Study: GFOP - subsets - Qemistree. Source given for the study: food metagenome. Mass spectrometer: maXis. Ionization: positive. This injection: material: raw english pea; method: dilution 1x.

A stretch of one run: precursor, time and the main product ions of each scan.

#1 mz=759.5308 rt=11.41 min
<mass_to_charge>81.0688 107.0859 121.1019 133.1003 148.9950 161.1313 164.0069 183.0419 184.0708 239.2346 261.2182 313.2733 335.2609 573.4878 574.4927 575.4981 576.5065 577.5164 578.5153 599.5046 635.4659 637.4879 668.4008 756.4794</mass_to_charge>
<I>4 3 3 3 3 2 3 6 4 8 4 7 2 100 36 20 4 8 2 2 6 3 2 8</I>

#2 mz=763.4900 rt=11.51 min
<mass_to_charge>95.0867 120.9670 148.9985 164.0116 239.2383 263.2372 323.1974 335.2530 439.2211 467.2613 468.2561 483.2445 573.4879 574.4231 574.4883 575.4977 576.4999 577.5223 578.5192 595.4705 596.4755 621.4866 622.4887 623.4857 635.4034 635.4609 636.4739 637.4803 638.4830 639.4910 655.4861 719.4703 747.4919 761.4274 761.4710 763.4872</mass_to_charge>
<I>4 4 20 6 5 5 4 5 6 5 5 5 18 4 26 35 14 19 4 18 7 8 4 5 4 8 5 100 48 12 5 9 6 4 11 83</I>

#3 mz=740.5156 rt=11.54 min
<mass_to_charge>95.0858 109.1008 121.0998 135.1167 148.9969 167.0086 183.0429 261.2220 279.2310 306.2786 335.2551 337.2731 465.2373 466.2387 483.2509 573.4882 595.4724 596.4747 597.4814 598.4897 599.5013 600.5052 601.5151 611.4678 612.4675 613.4808 615.4964 616.5013 617.4538 618.4575 619.4644 635.4601 721.4793 722.4866 737.4752 738.4774</mass_to_charge>
<I>5 4 6 4 100 8 6 7 4 4 6 9 21 4 4 14 68 25 11 5 44 20 7 9 4 11 26 10 84 24 5 5 10 4 10 6</I>

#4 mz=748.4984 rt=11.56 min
<mass_to_charge>95.0855 109.1000 121.0995 148.9616 148.9972 150.0016 167.0070 265.2511 465.2386 467.2477 469.2732 574.4940 575.5009 577.5217 597.4862 599.5051 600.5057 601.5159 602.5250 603.5279 618.4575 619.4606 620.4623 621.4847 622.4883 623.4933 624.5086 625.5177 745.4695 746.4744 748.4931</mass_to_charge>
<I>3 2 3 2 100 4 5 3 7 3 2 6 4 2 4 23 8 5 3 5 5 13 3 51 22 15 2 7 14 5 25</I>

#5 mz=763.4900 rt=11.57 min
<mass_to_charge>109.1003 120.9669 148.9985 155.0101 164.0080 167.0088 183.0415 261.2215 313.2745 335.2629 483.2528 487.2150 573.4908 574.4922 575.4977 576.5020 577.5214 578.5122 589.4832 595.4725 596.4737 599.5056 617.5043 619.4632 621.4791 635.4161 635.4649 637.4821 638.4827 639.5056 747.4830 760.4553 763.4882</mass_to_charge>
<I>5 5 22 6 7 5 5 6 7 8 7 6 15 27 33 19 17 7 7 52 13 6 5 5 9 9 7 100 48 9 6 5 75</I>

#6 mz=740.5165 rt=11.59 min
<mass_to_charge>107.0851 121.1019 135.1183 147.1146 148.9970 167.0073 183.0422 243.2107 261.2228 263.2372 279.2319 306.2764 307.2817 335.2633 337.2748 465.2377 466.2376 573.4956 595.4733 596.4733 597.4839 599.5043 600.5071 601.5109 611.4647 612.4742 613.4812 615.4987 616.4985 617.4529 618.4555 619.4632 635.4698 721.4869 737.4714 738.4830</mass_to_charge>
<I>4 8 5 4 100 8 5 5 4 8 4 7 4 4 8 16 5 4 56 25 9 54 19 6 15 4 11 20 8 71 27 5 5 5 12 6</I>

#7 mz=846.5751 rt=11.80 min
<mass_to_charge>123.0928 124.0871 125.0830 126.0746 175.1488 263.2311 597.4885 598.4854 599.4975 600.5036 843.5067 844.0634 844.5060</mass_to_charge>
<I>21 100 35 5 5 7 55 24 37 12 16 5 7</I>

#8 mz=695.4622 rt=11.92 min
<mass_to_charge>83.0857 109.1015 121.0978 135.1163 148.9971 149.1304 183.0414 239.2392 261.2234 313.2727 335.2603 547.4666 548.4654 549.4835 551.5051 569.4535 570.4599 571.4763 572.4704 573.4887 574.4901 575.5097 599.5018 600.5123 695.4632</mass_to_charge>
<I>4 6 5 5 37 5 11 6 5 18 5 6 4 11 5 15 5 14 4 100 20 7 11 4 17</I>

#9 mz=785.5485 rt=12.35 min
<mass_to_charge>109.1012 123.1154 137.1300 183.0380 184.0725 245.2229 263.2330 319.2632 337.1636 337.2734 338.1624 339.1646 575.5074 576.5064 599.3859 599.5021 600.5061 601.5089 661.4248 662.4308 663.4251</mass_to_charge>
<I>3 3 2 5 5 2 9 3 6 7 2 5 3 3 2 100 34 14 12 6 5</I>

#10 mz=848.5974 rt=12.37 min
<mass_to_charge>123.0925 124.0864 125.0835 127.0885 183.0435 263.2358 599.5016 600.5085 601.5086</mass_to_charge>
<I>16 100 41 4 6 10 58 29 8</I>

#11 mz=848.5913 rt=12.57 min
<mass_to_charge>123.0908 124.0874 125.0835 127.0853 183.0370 599.5031 600.5084 601.5192</mass_to_charge>
<I>12 100 33 7 7 68 29 9</I>

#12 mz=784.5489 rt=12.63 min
<mass_to_charge>109.1017 123.1181 149.1298 155.0109 183.0379 184.0724 185.0789 189.0062 203.0207 213.0255 225.0461 245.2255 263.2356 319.2589 335.1497 337.1689 337.2749 338.1606 338.2758 339.1627 340.1664 343.1675 575.4985 599.5035 600.4301 600.5066 601.5222 602.5168 661.4208 663.4265</mass_to_charge>
<I>3 3 3 3 7 8 2 2 3 2 3 4 10 3 2 10 9 2 2 9 2 3 2 100 2 38 15 4 7 5</I>

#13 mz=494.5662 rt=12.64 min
<mass_to_charge>493.2237 494.4889 494.5653</mass_to_charge>
<I>5 3 100</I>

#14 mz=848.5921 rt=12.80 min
<mass_to_charge>123.0906 124.0868 125.0828 126.0670 161.1333 263.2377 599.5032 600.5054 601.5161</mass_to_charge>
<I>18 100 31 4 4 6 59 30 13</I>

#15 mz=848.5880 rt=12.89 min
<mass_to_charge>122.0956 123.0930 124.0865 125.0835 126.0675 337.2749 599.5027 600.5073 601.5116 602.5377</mass_to_charge>
<I>5 24 100 32 4 6 69 33 18 4</I>

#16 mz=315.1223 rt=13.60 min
<mass_to_charge>105.0327 106.0399 149.0593 150.0640 174.9043 210.9191 228.9314 266.9115</mass_to_charge>
<I>32 4 100 15 4 4 4 7</I>
